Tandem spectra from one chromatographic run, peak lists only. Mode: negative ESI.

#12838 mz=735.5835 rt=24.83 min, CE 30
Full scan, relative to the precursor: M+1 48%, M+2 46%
57.0319/10; 60.0905/10; 66.0177/11; 123.1149/9; 140.8688/9; 210.8058/39; 210.8179/100; 302.8323/34; 344.1684/11; 348.3935/11; 540.2434/11; 579.2910/11; 607.0272/11; 611.5001/11

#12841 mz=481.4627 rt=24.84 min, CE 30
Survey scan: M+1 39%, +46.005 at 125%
59.0127/100; 135.0348/61; 244.0627/61; 255.8580/63; 302.8370/94; 394.8348/65; 418.7916/62; 481.4606/89

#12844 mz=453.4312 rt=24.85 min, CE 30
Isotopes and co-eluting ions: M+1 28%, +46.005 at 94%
53.9856/35; 59.0127/49; 62.9022/35; 186.7967/46; 231.0112/42; 247.8788/41; 302.8292/81; 347.0922/45; 402.8759/42; 453.4306/100

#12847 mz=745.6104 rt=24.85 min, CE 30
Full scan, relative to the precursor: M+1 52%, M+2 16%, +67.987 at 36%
70.0334/15; 89.0497/14; 196.1860/17; 200.9982/18; 211.0173/100; 211.0292/90; 302.8287/38; 342.6691/15; 385.0223/15

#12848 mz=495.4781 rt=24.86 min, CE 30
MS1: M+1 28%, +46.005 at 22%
229.8971/92; 302.8239/90; 308.3255/77; 437.8627/86; 465.2409/85; 491.8146/83; 495.4768/100

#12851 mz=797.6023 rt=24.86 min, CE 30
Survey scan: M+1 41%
60.9401/16; 68.9945/31; 69.0327/21; 72.9993/17; 80.0859/18; 112.9845/100; 128.1208/17; 248.2868/18; 302.8241/25; 379.9051/20; 526.8939/20; 785.9535/20; 789.1611/20

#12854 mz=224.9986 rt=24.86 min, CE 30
65.0467/39; 91.0927/29; 98.1043/29; 111.0053/100; 114.8978/37; 116.8450/30; 130.9917/31; 144.9315/31; 148.9002/39; 163.8865/36; 164.8947/74; 181.0070/35; 192.8896/32; 224.9983/71

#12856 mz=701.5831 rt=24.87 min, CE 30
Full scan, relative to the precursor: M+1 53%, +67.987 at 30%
85.9951/48; 139.8537/48; 222.2282/54; 243.8767/44; 302.8293/100; 317.2389/62; 334.2796/46; 369.0647/52; 381.4554/51; 388.3691/51; 396.3199/55; 558.4899/54; 608.7254/51

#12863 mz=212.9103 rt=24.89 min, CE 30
53.0017/5; 56.9788/4; 118.9231/71; 125.1231/4; 154.9067/4; 168.9886/100; 178.9961/4; 193.9391/4; 209.1103/5; 212.9102/54

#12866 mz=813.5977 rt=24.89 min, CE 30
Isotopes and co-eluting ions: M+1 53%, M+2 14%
59.9382/10; 68.9946/22; 71.9627/12; 105.8546/12; 112.9845/100; 154.1150/10; 191.2018/11; 209.8568/11; 247.3037/12; 302.8351/23; 376.3818/13; 455.9130/13; 476.4907/11; 532.2935/12; 731.1833/11

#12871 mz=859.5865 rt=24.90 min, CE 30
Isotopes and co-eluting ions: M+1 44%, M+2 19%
72.0780/39; 94.9548/41; 100.9325/100; 115.9198/86; 154.9110/40; 158.9743/59; 192.9255/48; 298.7599/51; 302.8206/83; 371.7208/41; 422.8130/44; 603.8762/54; 667.2559/49; 775.8860/46

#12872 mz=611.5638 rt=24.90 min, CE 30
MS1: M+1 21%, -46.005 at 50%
119.0438/56; 124.9060/60; 195.9720/61; 259.2133/57; 269.3161/56; 302.8280/100; 439.2521/71

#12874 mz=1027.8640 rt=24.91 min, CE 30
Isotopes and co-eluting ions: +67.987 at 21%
122.1054/11; 210.9384/38; 210.9510/100; 271.8952/11; 301.9490/14; 302.8351/26; 309.0802/13; 341.2740/12; 429.8444/12; 458.3748/12; 901.2400/15

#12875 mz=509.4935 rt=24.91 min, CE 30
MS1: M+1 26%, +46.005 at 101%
52.0350/53; 53.9163/59; 58.0449/51; 61.9756/51; 71.9596/59; 74.9836/49; 137.1655/51; 158.8352/60; 215.2583/52; 224.7878/79; 302.8310/81; 369.2451/58; 451.8848/58; 473.2134/61; 509.4924/100

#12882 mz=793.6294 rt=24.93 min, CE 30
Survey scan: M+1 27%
112.9846/100; 302.8308/80; 313.8580/46; 788.5562/48

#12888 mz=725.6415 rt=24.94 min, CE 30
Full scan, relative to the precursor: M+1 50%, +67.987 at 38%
82.0197/51; 92.0009/65; 96.0588/54; 302.8308/100; 377.8123/58; 377.8856/70; 405.1865/60

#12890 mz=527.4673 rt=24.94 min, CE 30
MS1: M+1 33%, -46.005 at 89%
77.1057/23; 93.0166/36; 143.9355/18; 210.8392/34; 210.8553/38; 210.8786/23; 317.1302/19; 326.0800/19; 369.9919/22; 410.9266/22; 468.6630/21; 527.4651/100

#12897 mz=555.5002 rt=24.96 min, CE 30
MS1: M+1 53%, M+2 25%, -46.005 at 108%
61.9522/36; 62.8935/38; 113.9744/52; 253.3076/38; 269.0675/34; 419.0399/41; 555.4985/100

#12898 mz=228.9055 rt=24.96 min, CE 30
68.9946/11; 82.0308/5; 112.9845/100; 182.9880/36; 189.0054/6; 196.9152/20; 205.9043/6; 224.9238/5; 228.9050/28

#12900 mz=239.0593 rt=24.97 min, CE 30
102.9558/17; 151.1122/12; 164.8950/18; 195.1387/24; 206.9420/17; 214.1916/18; 214.2061/19; 223.0280/100

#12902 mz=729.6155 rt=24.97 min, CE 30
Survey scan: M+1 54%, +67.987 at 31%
167.9738/15; 210.8576/21; 210.8745/100; 210.8867/59; 210.9071/14; 248.2451/16; 302.8323/54; 331.4005/13; 377.8206/14; 389.1236/16; 450.8968/14

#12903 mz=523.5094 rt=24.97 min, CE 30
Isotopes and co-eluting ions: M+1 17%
68.9601/72; 116.0569/67; 124.9006/66; 302.8394/100; 483.2668/93; 483.4841/71; 504.1039/86; 504.2951/91

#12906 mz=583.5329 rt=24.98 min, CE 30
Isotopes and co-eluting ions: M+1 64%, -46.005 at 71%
62.0060/15; 62.0078/15; 93.0167/18; 142.9487/16; 149.0179/15; 159.0494/13; 211.0577/13; 211.0789/69; 211.0903/100; 211.1052/25; 211.1255/15; 285.2098/13; 302.8259/29; 381.8899/13; 382.8458/16; 486.8384/16; 535.1985/17; 583.5274/33

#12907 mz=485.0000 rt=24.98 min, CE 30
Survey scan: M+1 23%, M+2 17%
57.9718/77; 66.8922/82; 134.0052/77; 219.9541/72; 233.9942/87; 256.1769/80; 260.1367/84; 302.8257/99; 334.1650/70; 376.0796/77; 377.0361/100; 377.8360/75; 380.3678/70; 395.3516/75; 438.0655/87

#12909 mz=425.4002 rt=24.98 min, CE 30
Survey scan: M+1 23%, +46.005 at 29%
53.9460/55; 59.0127/100; 60.0223/51; 66.9838/51; 91.0249/51; 113.0450/53; 147.9808/53; 179.8658/56; 302.8309/98; 302.9622/58; 311.2745/49; 390.9036/57; 417.7629/59

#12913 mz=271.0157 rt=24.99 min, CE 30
68.9946/9; 112.9845/100; 166.0449/7; 210.9881/17; 210.9988/86; 225.0958/8

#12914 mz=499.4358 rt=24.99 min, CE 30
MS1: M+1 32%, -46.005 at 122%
65.0418/33; 93.0167/40; 98.9691/34; 291.0171/39; 302.8273/52; 344.0792/36; 346.8928/36; 482.6559/45; 499.4359/100

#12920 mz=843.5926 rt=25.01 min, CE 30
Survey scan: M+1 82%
100.9325/55; 107.0379/51; 115.9196/90; 158.9746/75; 302.8221/100; 311.3216/51; 447.7282/59

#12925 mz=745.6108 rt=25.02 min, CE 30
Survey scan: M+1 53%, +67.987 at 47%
62.0536/35; 112.1003/35; 169.7954/45; 215.2172/32; 302.8179/72; 302.8389/100; 335.7669/35; 592.0313/39; 701.5866/41

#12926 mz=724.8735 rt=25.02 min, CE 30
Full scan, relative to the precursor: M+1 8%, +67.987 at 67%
62.0407/26; 76.0243/31; 85.8821/29; 90.0694/36; 112.9846/100; 116.8867/33; 180.9719/33; 238.1542/34; 248.9600/77; 282.7131/34; 302.8328/45; 377.3791/41; 377.9030/37; 427.3487/34; 639.8452/30

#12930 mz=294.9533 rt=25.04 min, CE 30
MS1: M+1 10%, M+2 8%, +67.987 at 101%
124.9906/14; 130.9826/24; 157.9888/14; 158.9779/100; 194.1699/16; 213.0346/17; 230.9859/20; 238.0723/17

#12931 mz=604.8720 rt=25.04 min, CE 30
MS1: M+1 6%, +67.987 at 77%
62.0697/40; 99.0177/27; 112.9843/88; 133.0766/26; 160.8016/25; 180.9711/32; 183.0156/25; 226.1608/26; 248.0409/25; 302.8237/100; 311.9938/29

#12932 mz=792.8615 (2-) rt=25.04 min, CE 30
112.9845/72; 167.9774/25; 180.9732/30; 208.2611/28; 214.6531/69; 243.4393/27; 248.9604/100; 284.3577/27; 302.8206/35; 302.8388/32; 316.9486/44; 347.5808/32; 412.0946/30; 836.2585/29; 1240.7070/31; 1338.5131/27

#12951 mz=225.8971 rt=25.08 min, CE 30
57.5794/10; 59.5528/9; 101.2848/9; 118.5768/13; 119.1231/11; 146.5039/11; 158.9783/13; 170.6470/10; 176.5671/11; 210.7248/100; 210.7371/30

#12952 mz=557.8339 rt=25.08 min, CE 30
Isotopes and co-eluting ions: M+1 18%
176.1241/81; 176.8434/75; 178.2277/82; 185.9356/78; 302.8323/100; 467.0558/75

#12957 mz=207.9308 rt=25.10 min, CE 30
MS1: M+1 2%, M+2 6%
57.9497/87; 62.0093/95; 72.0548/85; 182.9211/100

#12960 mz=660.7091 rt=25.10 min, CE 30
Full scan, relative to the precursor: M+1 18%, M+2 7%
62.0036/13; 67.0640/10; 94.0123/11; 196.8499/11; 211.1762/100; 302.8211/18; 307.2912/9; 433.1924/12; 503.9904/11; 515.7074/12; 515.9847/10

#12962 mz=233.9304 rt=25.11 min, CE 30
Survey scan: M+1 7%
62.9932/16; 68.0326/14; 90.9562/13; 92.0982/13; 101.0685/15; 143.9347/36; 159.1056/13; 182.8925/13; 193.9860/14; 212.0428/14; 212.0715/100

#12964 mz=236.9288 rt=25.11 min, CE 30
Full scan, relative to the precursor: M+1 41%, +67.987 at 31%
63.3575/40; 63.3662/30; 69.8064/29; 75.4351/31; 77.4149/30; 84.2282/28; 87.9241/35; 90.0895/32; 93.7266/32; 103.9190/83; 114.3516/29; 146.6315/33; 159.6924/31; 166.5563/31; 214.6564/100; 214.6670/43

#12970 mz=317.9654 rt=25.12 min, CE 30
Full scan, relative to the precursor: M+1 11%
65.0547/75; 93.0242/69; 112.9847/100; 138.1469/80; 223.1956/75; 302.8265/100

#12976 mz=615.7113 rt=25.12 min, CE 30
59.9944/27; 73.0080/25; 214.1848/100; 233.2158/27; 370.2706/26; 508.0568/38; 514.8294/30; 527.9877/27; 546.6255/26; 607.5861/30

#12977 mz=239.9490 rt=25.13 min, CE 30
53.9692/41; 59.0163/45; 83.0887/39; 109.8729/39; 116.1040/45; 128.9634/42; 141.9117/54; 144.0280/39; 150.9607/61; 169.9865/100; 186.9061/42; 224.0277/70; 233.0500/45

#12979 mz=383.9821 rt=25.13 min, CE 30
211.8752/100; 211.8914/29; 224.1185/20; 234.2182/24; 294.9946/67; 302.8342/44; 304.8198/23; 338.2003/26; 338.9841/41

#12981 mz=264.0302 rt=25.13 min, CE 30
51.3074/19; 57.9864/16; 91.3293/16; 91.4165/15; 93.5898/15; 102.2966/17; 167.6715/21; 191.3585/16; 194.1557/15; 194.7439/17; 212.4426/20; 213.1627/100; 235.5943/18

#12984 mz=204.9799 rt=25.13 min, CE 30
110.9290/12; 116.9997/100; 128.0696/13; 145.0761/17; 160.9667/16; 160.9899/52

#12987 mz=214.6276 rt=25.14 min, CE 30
51.9775/19; 56.8930/19; 61.9775/32; 62.1422/20; 72.4510/18; 80.5038/17; 80.6925/18; 84.5681/21; 84.6975/26; 88.3461/20; 101.8160/18; 120.2621/20; 191.4691/23; 212.3224/100; 212.3347/40

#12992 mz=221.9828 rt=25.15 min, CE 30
59.0734/12; 78.9770/10; 103.9192/12; 103.9809/11; 147.9149/10; 161.8932/16; 190.8873/10; 211.0836/100; 211.0944/18; 214.0970/11

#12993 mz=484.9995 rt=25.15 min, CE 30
71.0788/77; 91.9258/74; 108.9931/76; 112.0680/76; 172.9162/83; 179.0522/80; 181.0464/82; 200.1111/76; 258.0303/81; 269.2784/94; 271.6960/82; 302.8305/100; 377.0364/85

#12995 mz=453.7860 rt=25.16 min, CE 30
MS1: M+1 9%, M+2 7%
51.8977/12; 72.0063/14; 97.0457/14; 211.0894/45; 211.1020/100; 217.8597/15; 302.8227/25; 302.8404/18; 369.3740/14

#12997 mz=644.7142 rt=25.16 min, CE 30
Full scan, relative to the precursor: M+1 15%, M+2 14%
75.8924/80; 89.0384/78; 91.0508/77; 265.1549/84; 302.8230/100; 302.8398/87; 418.1073/83; 453.7051/72; 487.5568/88; 567.2158/95

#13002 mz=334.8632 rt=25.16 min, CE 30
60.9588/28; 84.1134/28; 144.9424/64; 146.9377/100; 162.0646/24; 215.0062/52; 215.0179/60; 246.8771/25; 260.7857/28

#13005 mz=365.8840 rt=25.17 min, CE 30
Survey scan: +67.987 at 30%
55.0157/36; 152.9876/30; 161.0680/29; 162.0602/27; 174.9555/100; 212.0625/42; 212.0814/50; 229.0750/31

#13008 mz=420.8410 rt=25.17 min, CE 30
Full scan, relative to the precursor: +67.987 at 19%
55.9710/14; 61.3313/17; 76.9276/12; 87.5664/13; 210.5908/100; 210.6037/88; 302.8243/43; 331.4270/14; 363.4734/18

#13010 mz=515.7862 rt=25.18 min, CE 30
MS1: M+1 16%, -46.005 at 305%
63.9187/14; 88.9128/12; 105.9190/13; 125.9421/16; 147.1194/14; 211.2565/100; 211.2691/38; 211.9417/15; 302.8347/31; 311.8382/14; 325.2899/17; 365.2917/15; 424.2922/16; 475.0753/16

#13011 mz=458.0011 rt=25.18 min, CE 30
56.0088/23; 78.8928/17; 90.9635/18; 178.0743/17; 188.9793/17; 189.0293/17; 211.2428/66; 211.2586/100; 211.2701/23; 284.1059/19; 302.8416/26; 412.1908/20

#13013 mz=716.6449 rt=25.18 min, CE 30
62.0234/31; 79.0503/26; 86.0066/28; 237.7589/33; 302.8274/100; 352.8013/39

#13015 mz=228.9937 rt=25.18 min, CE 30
112.9845/100; 182.9873/36

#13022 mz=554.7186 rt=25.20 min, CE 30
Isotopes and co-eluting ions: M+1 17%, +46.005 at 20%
142.0185/13; 195.7924/16; 211.1060/100; 211.1187/37; 302.8270/38; 377.8626/17; 483.7574/15; 505.2274/14

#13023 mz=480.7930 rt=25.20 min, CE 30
146.9374/35; 190.9276/35; 194.8793/30; 215.1695/100; 257.9830/29; 280.1512/36; 348.9059/31; 421.2357/36

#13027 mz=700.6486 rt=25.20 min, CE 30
144.1661/27; 149.0849/23; 302.8293/100; 304.9142/36; 350.2278/28; 539.3778/27; 550.9124/36; 655.0314/28

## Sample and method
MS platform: Thermo Q Exactive HF-X Orbitrap
Sample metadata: run type: pooled QC; method: data-dependent MS2, negative mode; material: Hep3B Cells; chromatography: Reversed phase; Thermo Accucore C30 (150 x 2.1mm,2.6um)
Dataset: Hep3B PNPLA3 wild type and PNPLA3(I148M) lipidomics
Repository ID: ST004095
